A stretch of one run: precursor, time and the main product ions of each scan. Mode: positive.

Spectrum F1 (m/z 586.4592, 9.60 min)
- [46.062 38]
- [464.844 80]
- [490.822 309]
- [508.798 168]
- [508.849 84]
- [517.306 423]
- [524.800 43]
- [526.840 128]
- [551.512 306]
- [569.447 999]

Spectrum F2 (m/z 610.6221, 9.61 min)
- [221.085 301]
- [266.998 81]
- [281.050 239]
- [282.051 111]
- [355.069 999]
- [355.085 301]
- [356.070 952]
- [371.099 106]
- [401.991 105]
- [415.043 145]
- [416.034 123]
- [489.059 182]
- [490.066 97]
- [547.578 64]
- [565.541 65]
- [565.566 479]
- [575.498 79]
- [578.125 66]

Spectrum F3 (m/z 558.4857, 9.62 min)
- [117.090 28]
- [407.870 104]
- [519.280 999]
- [519.310 235]
- [541.384 300]
- [541.403 390]

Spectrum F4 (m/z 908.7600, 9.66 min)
- [430.093 667]
- [431.091 779]
- [617.524 999]
- [635.548 406]
- [794.783 453]
- [836.726 310]

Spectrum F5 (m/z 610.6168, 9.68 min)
- [221.086 89]
- [222.085 89]
- [281.057 234]
- [282.050 100]
- [310.310 35]
- [355.072 999]
- [356.073 658]
- [415.030 122]
- [416.025 81]
- [532.873 184]
- [565.569 308]
- [565.610 190]
- [574.868 48]

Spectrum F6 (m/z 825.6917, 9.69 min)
- [825.675 154]
- [825.696 999]
- [825.720 205]
- [825.734 51]

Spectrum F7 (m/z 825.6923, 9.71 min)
- [46.063 10]
- [521.452 101]
- [552.499 139]
- [825.704 999]

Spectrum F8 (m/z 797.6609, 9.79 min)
- [47.067 19]
- [509.467 128]
- [523.473 356]
- [523.495 32]
- [524.477 389]
- [524.510 65]
- [538.505 131]
- [551.504 166]
- [552.498 349]
- [566.541 168]
- [797.667 999]

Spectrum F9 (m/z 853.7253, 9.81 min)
- [46.064 24]
- [577.519 52]
- [579.560 52]
- [599.515 18]
- [848.759 21]
- [853.733 999]

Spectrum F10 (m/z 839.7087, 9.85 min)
- [46.064 27]
- [538.490 35]
- [538.511 23]
- [549.484 53]
- [551.498 71]
- [552.521 77]
- [552.540 36]
- [563.497 48]
- [565.528 132]
- [566.530 120]
- [577.537 24]
- [608.570 50]
- [821.779 14]
- [836.667 44]
- [836.777 58]
- [836.819 58]
- [839.706 999]

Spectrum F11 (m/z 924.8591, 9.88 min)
- [46.065 138]
- [579.554 881]
- [601.521 100]
- [603.527 998]
- [603.547 999]
- [605.534 900]
- [622.575 406]
- [623.599 914]
- [889.798 485]
- [902.719 244]
- [902.787 489]
- [902.860 855]

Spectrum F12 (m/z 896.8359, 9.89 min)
- [263.237 21]
- [595.518 280]
- [595.557 187]
- [599.501 999]
- [623.564 860]
- [860.790 187]
- [861.774 225]
- [879.706 76]
- [879.750 567]
- [896.826 229]

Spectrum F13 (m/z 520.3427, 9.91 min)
- [247.037 350]
- [502.330 998]
- [502.900 999]

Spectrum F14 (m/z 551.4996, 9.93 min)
- [71.083 447]
- [95.083 259]
- [184.074 540]
- [222.082 593]
- [282.060 223]
- [355.082 999]

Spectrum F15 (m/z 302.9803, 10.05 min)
- [57.069 24]
- [79.051 143]
- [105.051 99]
- [111.081 34]
- [165.092 207]
- [195.095 135]
- [242.924 999]

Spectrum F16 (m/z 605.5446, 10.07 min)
- [147.063 99]
- [221.082 354]
- [281.053 999]
- [299.059 212]
- [326.963 332]
- [341.014 75]
- [341.023 50]
- [355.062 77]
- [415.040 970]
- [503.111 244]
- [519.131 62]

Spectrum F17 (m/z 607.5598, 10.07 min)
- [83.086 34]
- [123.119 42]
- [551.333 133]
- [605.549 46]
- [605.565 186]
- [607.561 999]

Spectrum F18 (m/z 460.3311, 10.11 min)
- [122.076 81]
- [175.110 86]
- [177.122 76]
- [178.131 174]
- [190.139 90]
- [195.116 91]
- [229.157 99]
- [255.166 52]
- [266.147 133]
- [296.218 84]
- [346.900 999]
- [363.311 93]
- [370.948 94]
- [388.957 321]
- [404.274 98]
- [445.308 378]
- [445.334 103]
- [460.329 612]

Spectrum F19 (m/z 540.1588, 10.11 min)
- [147.065 104]
- [223.064 92]
- [281.052 216]
- [282.051 222]
- [283.049 999]
- [284.050 359]
- [285.048 511]
- [328.972 195]
- [330.970 89]
- [343.021 119]
- [345.011 125]
- [406.867 136]
- [408.850 93]
- [417.022 81]
- [418.032 163]
- [419.037 677]
- [450.873 599]
- [507.105 426]

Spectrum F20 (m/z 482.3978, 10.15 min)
- [81.070 69]
- [89.059 145]
- [95.083 147]
- [121.099 42]
- [127.075 87]
- [133.091 89]
- [223.062 141]
- [265.017 125]
- [281.051 534]
- [283.175 380]
- [297.067 199]
- [299.065 466]
- [441.301 81]
- [482.402 999]

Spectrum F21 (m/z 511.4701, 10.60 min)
- [71.082 51]
- [129.053 485]
- [404.877 552]
- [477.217 999]

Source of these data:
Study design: Metabolites in vinegar were profiled by UPLC-QTOF-MS.
Preparation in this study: UPLC-QTOF-MS of vinegar, positive mode.
Sample: run type: pooled QC; method: positive mode UPLC-QTOF
Data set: Analysis of metabolites in vinegar using UPLC-Qtof-MS
